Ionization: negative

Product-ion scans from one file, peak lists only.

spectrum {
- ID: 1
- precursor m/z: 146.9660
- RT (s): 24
61.9885[100]
146.9661[20]
}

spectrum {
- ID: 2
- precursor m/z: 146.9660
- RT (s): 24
61.9885[100]
146.9662[15]
}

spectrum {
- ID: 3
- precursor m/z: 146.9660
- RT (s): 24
61.9885[100]
146.9661[24]
}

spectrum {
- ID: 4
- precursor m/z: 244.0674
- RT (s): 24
244.0674[100]
133.0143[16]
129.0195[1]
}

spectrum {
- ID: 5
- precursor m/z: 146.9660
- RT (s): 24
61.9884[100]
146.9660[24]
}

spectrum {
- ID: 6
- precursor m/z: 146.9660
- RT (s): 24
61.9884[100]
146.9659[26]
}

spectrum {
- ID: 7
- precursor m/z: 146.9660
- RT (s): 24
61.9884[100]
146.9660[19]
}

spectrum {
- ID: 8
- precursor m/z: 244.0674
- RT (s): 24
61.9885[100]
202.0788[16]
160.0615[3]
}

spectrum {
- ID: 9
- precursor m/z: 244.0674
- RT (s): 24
61.9884[100]
202.0788[13]
203.0827[2]
}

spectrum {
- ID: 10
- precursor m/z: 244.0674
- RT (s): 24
61.9884[100]
202.0788[16]
160.0613[6]
}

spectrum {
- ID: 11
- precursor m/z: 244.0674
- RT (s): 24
61.9884[100]
202.0788[12]
160.0619[3]
}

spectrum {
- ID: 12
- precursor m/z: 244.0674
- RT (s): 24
61.9884[100]
202.0788[15]
}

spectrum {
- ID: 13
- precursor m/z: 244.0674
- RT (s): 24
61.9884[100]
202.0788[20]
}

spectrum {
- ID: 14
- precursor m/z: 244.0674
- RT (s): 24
61.9885[100]
202.0788[13]
}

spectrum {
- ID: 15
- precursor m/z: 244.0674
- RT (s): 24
61.9884[100]
202.0788[15]
}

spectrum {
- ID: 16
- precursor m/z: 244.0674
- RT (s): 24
61.9885[100]
202.0788[19]
200.0928[14]
226.0724[11]
}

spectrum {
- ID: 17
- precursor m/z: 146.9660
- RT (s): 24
61.9885[100]
146.9661[24]
}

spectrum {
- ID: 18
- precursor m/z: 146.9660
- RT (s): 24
61.9884[100]
146.9660[24]
}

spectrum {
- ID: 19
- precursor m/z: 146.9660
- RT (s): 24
61.9885[100]
146.9661[22]
}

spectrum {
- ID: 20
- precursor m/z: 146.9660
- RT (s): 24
61.9884[100]
146.9659[16]
}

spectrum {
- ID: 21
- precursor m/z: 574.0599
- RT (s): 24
574.0599[100]
}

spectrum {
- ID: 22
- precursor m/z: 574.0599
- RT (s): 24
61.9884[100]
146.9659[79]
}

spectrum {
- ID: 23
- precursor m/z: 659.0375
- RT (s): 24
146.9660[100]
231.9435[24]
}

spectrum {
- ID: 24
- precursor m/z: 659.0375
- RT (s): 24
146.9661[100]
231.9437[23]
}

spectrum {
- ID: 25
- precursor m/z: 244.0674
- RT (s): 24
61.9884[100]
202.0788[16]
160.0619[3]
}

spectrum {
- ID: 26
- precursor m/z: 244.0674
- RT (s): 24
61.9885[100]
202.0788[9]
}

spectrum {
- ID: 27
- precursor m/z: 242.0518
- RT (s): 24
61.9884[100]
}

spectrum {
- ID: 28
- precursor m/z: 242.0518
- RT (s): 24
61.9884[100]
}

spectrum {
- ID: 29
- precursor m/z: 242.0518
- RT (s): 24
61.9884[100]
202.0788[32]
}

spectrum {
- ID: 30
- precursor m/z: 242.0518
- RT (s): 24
61.9884[100]
202.0788[25]
}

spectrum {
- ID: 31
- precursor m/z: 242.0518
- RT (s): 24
61.9884[100]
}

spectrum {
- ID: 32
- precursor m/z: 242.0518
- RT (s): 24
61.9885[100]
}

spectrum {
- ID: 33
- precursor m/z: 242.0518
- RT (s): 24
61.9884[100]
202.0788[19]
}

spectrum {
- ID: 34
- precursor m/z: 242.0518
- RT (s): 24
242.0518[100]
217.0484[92]
219.0455[27]
218.0518[6]
}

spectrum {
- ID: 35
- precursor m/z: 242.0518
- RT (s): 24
61.9884[100]
202.0788[28]
}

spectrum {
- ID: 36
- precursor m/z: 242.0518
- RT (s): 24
61.9884[100]
202.0788[29]
}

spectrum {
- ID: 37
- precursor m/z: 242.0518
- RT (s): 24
61.9884[100]
202.0788[31]
}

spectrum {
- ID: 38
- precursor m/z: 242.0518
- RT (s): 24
61.9884[100]
202.0788[24]
}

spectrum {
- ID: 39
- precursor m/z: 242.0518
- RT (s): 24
61.9884[100]
202.0788[35]
}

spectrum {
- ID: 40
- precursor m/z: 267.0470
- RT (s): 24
267.0470[100]
}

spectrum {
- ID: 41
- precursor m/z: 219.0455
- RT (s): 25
219.0456[100]
181.0717[44]
}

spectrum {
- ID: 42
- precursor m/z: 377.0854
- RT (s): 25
146.9661[100]
377.0855[76]
61.9884[34]
202.0788[19]
231.9435[10]
}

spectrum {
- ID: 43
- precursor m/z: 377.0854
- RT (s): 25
146.9659[100]
377.0851[95]
61.9884[37]
202.0788[15]
121.9439[10]
}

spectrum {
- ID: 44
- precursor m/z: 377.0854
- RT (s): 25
146.9660[100]
377.0855[67]
61.9884[40]
202.0788[17]
}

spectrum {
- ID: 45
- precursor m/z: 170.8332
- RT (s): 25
170.8332[100]
168.8362[57]
}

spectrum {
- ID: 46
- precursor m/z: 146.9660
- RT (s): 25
61.9885[100]
146.9661[5]
}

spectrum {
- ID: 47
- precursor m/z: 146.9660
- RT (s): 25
61.9884[100]
146.9659[4]
}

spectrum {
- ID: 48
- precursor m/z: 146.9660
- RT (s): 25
61.9885[100]
146.9661[4]
}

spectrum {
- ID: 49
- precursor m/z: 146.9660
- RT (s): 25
61.9885[100]
146.9661[4]
59.0139[3]
}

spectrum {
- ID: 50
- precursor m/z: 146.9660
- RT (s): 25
61.9884[100]
59.0139[4]
146.9660[4]
}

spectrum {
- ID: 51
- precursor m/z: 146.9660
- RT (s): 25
61.9884[100]
146.9660[5]
59.0139[4]
85.0295[2]
}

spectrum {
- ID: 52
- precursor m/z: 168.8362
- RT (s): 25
168.8363[100]
}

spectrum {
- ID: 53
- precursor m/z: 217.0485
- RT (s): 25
217.0485[100]
}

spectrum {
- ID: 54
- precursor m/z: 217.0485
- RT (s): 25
217.0462[100]
181.0717[46]
202.0788[32]
133.0135[8]
203.0802[5]
}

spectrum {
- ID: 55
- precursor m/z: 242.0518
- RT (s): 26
61.9884[100]
202.0788[28]
}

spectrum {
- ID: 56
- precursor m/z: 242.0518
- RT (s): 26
61.9884[100]
202.0788[28]
}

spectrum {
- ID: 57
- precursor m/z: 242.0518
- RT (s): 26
61.9884[100]
202.0788[22]
}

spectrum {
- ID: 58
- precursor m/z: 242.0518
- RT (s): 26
61.9884[100]
202.0788[16]
}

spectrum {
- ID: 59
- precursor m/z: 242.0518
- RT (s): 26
61.9885[100]
202.0788[21]
}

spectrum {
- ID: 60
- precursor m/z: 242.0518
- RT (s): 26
61.9885[100]
202.0788[18]
}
